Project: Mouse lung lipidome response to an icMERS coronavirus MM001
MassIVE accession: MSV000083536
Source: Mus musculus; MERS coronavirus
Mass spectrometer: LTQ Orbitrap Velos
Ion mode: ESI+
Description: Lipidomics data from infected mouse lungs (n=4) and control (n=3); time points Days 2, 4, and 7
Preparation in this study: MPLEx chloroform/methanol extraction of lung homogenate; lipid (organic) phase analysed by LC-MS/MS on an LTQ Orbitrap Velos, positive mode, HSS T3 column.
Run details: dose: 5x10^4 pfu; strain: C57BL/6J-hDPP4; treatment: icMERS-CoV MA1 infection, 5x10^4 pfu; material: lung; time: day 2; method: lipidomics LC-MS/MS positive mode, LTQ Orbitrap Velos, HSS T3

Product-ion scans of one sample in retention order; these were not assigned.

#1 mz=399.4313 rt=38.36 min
[299.247, 1.000],
[255.191, 0.812],
[381.420, 0.671],
[273.317, 0.366],
[382.387, 0.263],
[199.101, 0.187],
[129.130, 0.160],
[300.269, 0.132],
[231.231, 0.108],
[339.368, 0.099],
[341.395, 0.087],
[355.413, 0.052],
[343.367, 0.051],
[298.270, 0.042],
[383.149, 0.042],
[256.215, 0.041],
[261.253, 0.040],
[147.152, 0.031]

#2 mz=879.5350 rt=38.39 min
[694.618, 1.000],
[619.573, 0.819],
[792.608, 0.376],
[672.651, 0.146],
[283.034, 0.130],
[861.688, 0.124],
[781.727, 0.109],
[693.636, 0.089],
[597.562, 0.073],
[208.003, 0.068],
[637.655, 0.047],
[820.596, 0.043],
[712.620, 0.037],
[620.660, 0.033],
[791.693, 0.032]

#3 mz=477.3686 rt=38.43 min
[459.493, 1.000],
[460.528, 0.544],
[445.676, 0.121],
[417.494, 0.118],
[419.434, 0.107],
[441.502, 0.105],
[269.017, 0.063],
[311.291, 0.062],
[449.530, 0.056],
[461.391, 0.049],
[252.028, 0.049],
[177.189, 0.046],
[447.295, 0.045],
[123.160, 0.041],
[421.419, 0.041],
[341.664, 0.041],
[346.410, 0.038],
[151.120, 0.038]

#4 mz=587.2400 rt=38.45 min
[570.360, 1.000],
[569.611, 0.299],
[342.246, 0.077],
[341.003, 0.040],
[212.265, 0.035]

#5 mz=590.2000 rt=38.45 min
[590.196, 1.000],
[277.217, 0.179],
[133.086, 0.064],
[291.231, 0.035],
[449.400, 0.033],
[278.220, 0.032],
[151.111, 0.031],
[165.091, 0.031],
[247.204, 0.029],
[109.101, 0.028],
[565.282, 0.022],
[161.134, 0.022],
[460.026, 0.020],
[344.233, 0.019],
[347.370, 0.019],
[580.631, 0.018],
[573.485, 0.018],
[270.112, 0.017]

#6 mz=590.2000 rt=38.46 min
[573.493, 1.000],
[572.588, 0.878],
[277.263, 0.389],
[571.622, 0.238],
[554.771, 0.062],
[529.416, 0.059],
[530.582, 0.056],
[532.633, 0.052],
[531.635, 0.046],
[447.502, 0.044],
[555.494, 0.044],
[492.653, 0.032],
[442.414, 0.031]

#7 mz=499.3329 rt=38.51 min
[443.271, 1.000],
[499.333, 0.156],
[387.209, 0.144]

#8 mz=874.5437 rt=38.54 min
[689.704, 1.000],
[856.692, 0.621],
[787.616, 0.139],
[733.624, 0.082],
[842.691, 0.080],
[857.739, 0.075],
[708.476, 0.070],
[649.708, 0.060],
[671.731, 0.057],
[838.808, 0.055],
[814.731, 0.045],
[831.658, 0.039],
[816.694, 0.038],
[830.845, 0.038],
[690.724, 0.037],
[855.861, 0.036],
[622.414, 0.035]

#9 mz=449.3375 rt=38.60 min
[431.469, 1.000],
[165.197, 0.276],
[183.130, 0.207],
[432.387, 0.147],
[391.453, 0.089],
[413.447, 0.081],
[389.470, 0.073],
[407.444, 0.052],
[393.354, 0.051],
[123.060, 0.045],
[440.538, 0.041],
[421.388, 0.041],
[365.416, 0.039],
[193.152, 0.034],
[147.084, 0.032],
[291.245, 0.031]

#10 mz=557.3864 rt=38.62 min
[539.557, 1.000],
[540.613, 0.236],
[538.708, 0.202],
[501.474, 0.164],
[548.968, 0.131],
[499.562, 0.101],
[521.554, 0.084],
[371.263, 0.078],
[497.423, 0.074],
[525.631, 0.074],
[301.231, 0.074],
[445.508, 0.068],
[483.559, 0.065],
[481.488, 0.060],
[512.956, 0.057],
[413.371, 0.053],
[369.340, 0.046],
[283.292, 0.045]

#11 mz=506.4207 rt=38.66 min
[488.486, 1.000],
[489.432, 0.403],
[497.570, 0.183],
[419.347, 0.150],
[470.513, 0.133],
[446.417, 0.117],
[461.470, 0.105],
[447.537, 0.099],
[207.095, 0.092],
[460.714, 0.075],
[474.442, 0.054],
[335.302, 0.052],
[490.314, 0.051],
[408.373, 0.049],
[471.503, 0.043],
[387.201, 0.036],
[445.147, 0.035],
[271.296, 0.033]

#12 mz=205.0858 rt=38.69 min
[163.969, 1.000],
[127.853, 0.559]
